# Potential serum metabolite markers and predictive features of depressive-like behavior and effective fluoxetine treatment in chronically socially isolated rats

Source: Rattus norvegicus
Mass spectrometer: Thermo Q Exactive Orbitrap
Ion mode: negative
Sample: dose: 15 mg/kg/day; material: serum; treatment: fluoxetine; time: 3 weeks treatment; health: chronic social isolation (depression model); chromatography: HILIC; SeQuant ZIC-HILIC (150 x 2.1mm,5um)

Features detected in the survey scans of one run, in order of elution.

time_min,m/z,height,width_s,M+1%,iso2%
5.42,71.0139,2.7e5,33,-,-
5.42,277.0021,1.9e5,27,9,-
5.42,456.0718,1.0e5,13,21,-
5.42,431.1420,7.1e4,16,-,-
5.42,265.0750,5.7e4,20,-,-
5.42,197.0462,3.3e4,20,-,-
5.42,521.0719,3.2e4,13,-,-
5.42,189.9979,2.7e4,43,-,-
5.42,363.1297,2.0e4,27,-,-
5.42,151.0160,7.8e3,20,-,-
5.47,472.0665,2.7e5,17,23,-
5.47,148.0415,7.4e4,20,-,-
5.47,138.0320,4.1e4,60,-,-
5.47,401.0838,2.4e4,17,-,-
5.47,357.0748,2.1e4,17,-,-
5.47,294.0649,1.6e4,13,-,-
5.47,85.9988,1.5e4,50,-,-
5.47,121.9453,1.3e4,30,-,-
5.47,169.8351,1.2e4,20,-,-
5.53,419.0943,5.2e5,20,16,4
5.53,111.0214,3.4e5,20,-,-
5.53,110.0261,3.4e5,17,-,-
5.53,467.0610,2.8e5,17,20,-
5.53,230.1148,2.6e5,17,8,-
5.53,487.1317,1.9e5,13,-,-
5.53,200.0571,1.8e5,17,-,-
5.53,363.1045,1.8e5,20,17,-
5.53,152.0363,1.5e5,13,-,-
5.53,375.1295,1.4e5,23,18,-
5.53,331.0782,1.4e5,13,22,-
5.53,140.0365,1.3e5,17,-,-
5.53,359.0732,1.2e5,20,-,-
5.53,523.1081,1.0e5,13,19,-
5.53,122.0261,9.5e4,20,-,-
5.53,155.8752,9.2e4,37,-,-
5.53,404.9666,8.6e4,20,-,-
5.53,406.9634,7.5e4,20,-,-
5.53,162.8401,7.2e4,30,-,-
5.53,160.8429,7.1e4,30,-,-
5.53,244.0595,6.5e4,17,-,-
